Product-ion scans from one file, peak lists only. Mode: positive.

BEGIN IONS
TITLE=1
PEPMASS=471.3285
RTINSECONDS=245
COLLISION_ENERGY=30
118.0863 100
119.0849 5
119.0896 37
120.0907 11
235.1649 51
236.1683 39
237.1701 42
354.2493 6
END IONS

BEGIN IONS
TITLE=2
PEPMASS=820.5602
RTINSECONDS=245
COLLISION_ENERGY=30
118.0865 79
235.1651 100
352.2441 33
469.3233 20
END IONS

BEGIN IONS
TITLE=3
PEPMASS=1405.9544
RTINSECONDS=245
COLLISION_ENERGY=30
118.0864 58
235.1651 100
352.2440 36
469.3231 27
586.4023 19
703.4814 13
820.5599 9
937.6387 7
1054.7180 7
END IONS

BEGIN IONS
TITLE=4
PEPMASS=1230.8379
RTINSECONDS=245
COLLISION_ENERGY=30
235.1651 100
236.1683 5
352.2439 44
469.3231 37
470.3260 5
586.4022 21
703.4811 16
820.5600 12
937.6389 10
1054.7179 7
END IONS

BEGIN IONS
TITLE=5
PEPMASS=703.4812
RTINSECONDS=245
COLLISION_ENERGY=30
118.0864 95
235.1651 100
352.2440 41
469.3229 6
END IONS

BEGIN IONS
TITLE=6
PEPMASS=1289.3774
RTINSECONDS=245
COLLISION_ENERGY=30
118.0865 62
235.1652 100
236.1686 5
352.2442 37
469.3233 28
586.4025 18
703.4816 14
820.5604 7
937.6395 6
END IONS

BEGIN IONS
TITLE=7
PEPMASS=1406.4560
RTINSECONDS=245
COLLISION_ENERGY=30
118.0865 64
235.1652 100
236.1686 4
352.2441 34
469.3233 25
586.4025 16
703.4814 11
820.5605 7
937.6393 6
1054.7189 5
END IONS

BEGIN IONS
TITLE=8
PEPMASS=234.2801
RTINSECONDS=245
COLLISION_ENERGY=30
118.0863 100
END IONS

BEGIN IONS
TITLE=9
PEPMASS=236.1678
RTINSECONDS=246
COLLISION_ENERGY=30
118.0865 100
119.0898 90
END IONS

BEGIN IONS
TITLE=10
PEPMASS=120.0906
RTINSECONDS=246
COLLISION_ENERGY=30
58.0659 16
59.0693 3
59.0737 16
60.0725 1
60.0770 3
61.0804 2
120.0912 100
END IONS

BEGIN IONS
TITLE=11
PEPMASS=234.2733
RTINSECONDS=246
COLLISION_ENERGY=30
118.0863 100
END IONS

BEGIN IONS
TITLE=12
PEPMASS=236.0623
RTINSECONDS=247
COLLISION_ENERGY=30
118.0865 100
119.0898 87
END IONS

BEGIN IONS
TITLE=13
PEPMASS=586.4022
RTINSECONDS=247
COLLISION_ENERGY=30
118.0865 100
235.1651 72
352.2441 15
END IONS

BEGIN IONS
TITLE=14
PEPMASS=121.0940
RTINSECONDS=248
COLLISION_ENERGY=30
58.0659 8
59.0692 12
59.0737 10
60.0706 2
60.0770 16
61.0803 1
121.0940 100
END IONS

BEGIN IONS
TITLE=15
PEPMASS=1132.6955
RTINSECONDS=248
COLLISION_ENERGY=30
118.0863 68
235.1648 100
352.2434 26
469.3225 38
586.4019 9
END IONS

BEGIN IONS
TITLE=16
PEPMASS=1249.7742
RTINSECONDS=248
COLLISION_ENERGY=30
235.1652 100
352.2441 37
469.3233 34
586.4023 24
781.4587 7
END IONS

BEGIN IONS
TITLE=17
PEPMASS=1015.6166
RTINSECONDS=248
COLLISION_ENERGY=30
118.0865 83
235.1652 100
352.2441 39
469.3232 35
END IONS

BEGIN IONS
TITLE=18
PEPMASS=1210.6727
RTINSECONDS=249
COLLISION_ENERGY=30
118.0864 81
235.1651 100
352.2441 41
469.3232 53
586.4030 10
END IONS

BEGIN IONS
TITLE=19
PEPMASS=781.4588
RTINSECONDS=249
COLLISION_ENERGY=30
118.0864 100
235.1651 76
352.2440 35
END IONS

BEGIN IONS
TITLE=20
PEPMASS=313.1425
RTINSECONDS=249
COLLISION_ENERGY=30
118.0865 100
END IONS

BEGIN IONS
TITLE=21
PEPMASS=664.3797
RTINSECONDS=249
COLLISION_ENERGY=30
118.0865 100
235.1652 77
352.2440 14
END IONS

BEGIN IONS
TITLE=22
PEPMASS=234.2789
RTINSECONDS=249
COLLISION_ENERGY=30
118.0865 100
END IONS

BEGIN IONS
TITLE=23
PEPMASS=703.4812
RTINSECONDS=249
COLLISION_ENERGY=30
118.0865 90
235.1652 100
352.2441 63
469.3237 10
END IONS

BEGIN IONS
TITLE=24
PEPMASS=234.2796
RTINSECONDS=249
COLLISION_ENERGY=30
118.0865 100
END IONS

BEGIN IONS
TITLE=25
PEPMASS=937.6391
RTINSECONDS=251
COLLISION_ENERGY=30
235.1649 100
352.2437 28
469.3228 39
586.4019 13
END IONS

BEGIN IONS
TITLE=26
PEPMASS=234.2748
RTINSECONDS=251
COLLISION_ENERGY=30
118.0864 100
END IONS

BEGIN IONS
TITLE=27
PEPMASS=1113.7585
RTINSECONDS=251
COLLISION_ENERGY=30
235.1652 100
236.1687 6
352.2441 40
469.3233 29
586.4026 18
703.4817 14
820.5607 8
937.6398 5
END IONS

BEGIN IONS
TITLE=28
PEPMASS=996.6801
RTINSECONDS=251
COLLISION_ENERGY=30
235.1652 100
236.1685 6
352.2441 40
469.3233 29
470.3267 4
586.4026 18
703.4819 12
820.5610 5
END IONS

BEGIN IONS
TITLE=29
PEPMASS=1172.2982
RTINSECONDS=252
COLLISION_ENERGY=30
235.1653 100
236.1688 5
352.2443 52
469.3236 43
470.3271 4
586.4028 35
703.4820 21
820.5610 11
937.6401 10
END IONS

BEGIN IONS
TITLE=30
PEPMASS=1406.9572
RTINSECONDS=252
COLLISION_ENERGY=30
118.0864 65
235.1652 100
236.1686 11
352.2440 33
353.2474 6
469.3232 28
470.3264 7
586.4022 15
587.4052 5
703.4811 11
704.4846 5
820.5603 7
937.6393 7
938.6425 4
1054.7185 5
END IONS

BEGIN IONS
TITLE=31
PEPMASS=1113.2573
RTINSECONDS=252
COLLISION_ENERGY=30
235.1650 100
352.2438 45
469.3229 37
586.4020 25
703.4809 21
820.5598 14
937.6392 8
END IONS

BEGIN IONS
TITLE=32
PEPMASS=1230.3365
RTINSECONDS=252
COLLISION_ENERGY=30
235.1651 100
352.2440 50
469.3231 42
586.4022 25
703.4816 21
820.5602 16
937.6393 14
1054.7183 9
1171.7949 4
END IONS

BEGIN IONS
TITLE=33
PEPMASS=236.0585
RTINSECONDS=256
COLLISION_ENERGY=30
118.0866 100
119.0898 89
END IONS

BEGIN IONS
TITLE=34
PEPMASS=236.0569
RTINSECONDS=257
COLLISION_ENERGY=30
118.0864 100
119.0896 90
END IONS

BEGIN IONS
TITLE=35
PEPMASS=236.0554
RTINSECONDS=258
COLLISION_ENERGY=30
118.0865 100
119.0898 89
END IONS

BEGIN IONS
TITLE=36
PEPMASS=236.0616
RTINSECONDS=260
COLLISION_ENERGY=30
118.0865 100
119.0898 91
END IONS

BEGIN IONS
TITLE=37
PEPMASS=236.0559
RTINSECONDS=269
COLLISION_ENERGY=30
118.0865 100
119.0897 91
END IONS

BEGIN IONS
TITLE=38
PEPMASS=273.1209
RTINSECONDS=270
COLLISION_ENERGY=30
156.0422 100
END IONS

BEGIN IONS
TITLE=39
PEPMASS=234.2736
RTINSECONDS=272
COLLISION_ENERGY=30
118.0865 100
END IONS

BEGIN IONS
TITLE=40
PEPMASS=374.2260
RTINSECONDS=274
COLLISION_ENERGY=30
140.0683 100
257.1472 50
END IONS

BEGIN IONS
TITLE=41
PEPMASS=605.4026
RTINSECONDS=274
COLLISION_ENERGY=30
51.0597 7
60.8902 8
72.9014 8
73.0041 8
81.9751 8
90.9644 8
97.9339 8
102.9534 9
107.0418 8
109.9163 8
205.7984 9
278.3007 11
304.2679 9
372.0953 10
488.3231 100
519.4732 10
534.2844 9
END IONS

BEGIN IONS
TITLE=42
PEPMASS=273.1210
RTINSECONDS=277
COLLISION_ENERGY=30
156.0421 100
END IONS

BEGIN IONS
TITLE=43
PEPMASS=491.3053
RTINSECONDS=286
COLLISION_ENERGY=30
140.0682 71
257.1471 100
END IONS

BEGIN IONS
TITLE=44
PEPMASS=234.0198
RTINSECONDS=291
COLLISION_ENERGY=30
85.0551 3
95.1090 3
118.0868 4
223.9700 3
234.0196 100
END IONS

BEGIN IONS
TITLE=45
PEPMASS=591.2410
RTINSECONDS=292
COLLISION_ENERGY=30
156.0421 100
273.1212 59
357.0819 12
END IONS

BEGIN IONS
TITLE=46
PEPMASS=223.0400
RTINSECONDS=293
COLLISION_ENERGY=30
150.9564 48
202.9258 48
204.1101 45
208.1301 42
223.0402 100
END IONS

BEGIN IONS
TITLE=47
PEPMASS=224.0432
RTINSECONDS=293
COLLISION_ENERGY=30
58.0658 100
65.9590 69
73.9149 61
100.8505 68
101.0300 69
105.1173 68
123.0114 80
149.9176 75
172.0126 71
209.7912 68
217.7669 70
224.0436 84
END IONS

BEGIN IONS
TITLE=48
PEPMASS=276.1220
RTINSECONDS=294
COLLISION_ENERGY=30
156.0421 6
157.0456 8
158.0403 100
159.0436 90
END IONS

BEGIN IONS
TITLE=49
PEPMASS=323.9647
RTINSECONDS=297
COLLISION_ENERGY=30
156.0421 100
END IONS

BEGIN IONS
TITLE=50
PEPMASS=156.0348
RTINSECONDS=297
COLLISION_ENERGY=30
74.0971 95
96.9691 27
112.0526 39
130.0630 100
END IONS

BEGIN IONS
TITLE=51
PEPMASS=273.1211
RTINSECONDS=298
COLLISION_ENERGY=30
156.0422 100
END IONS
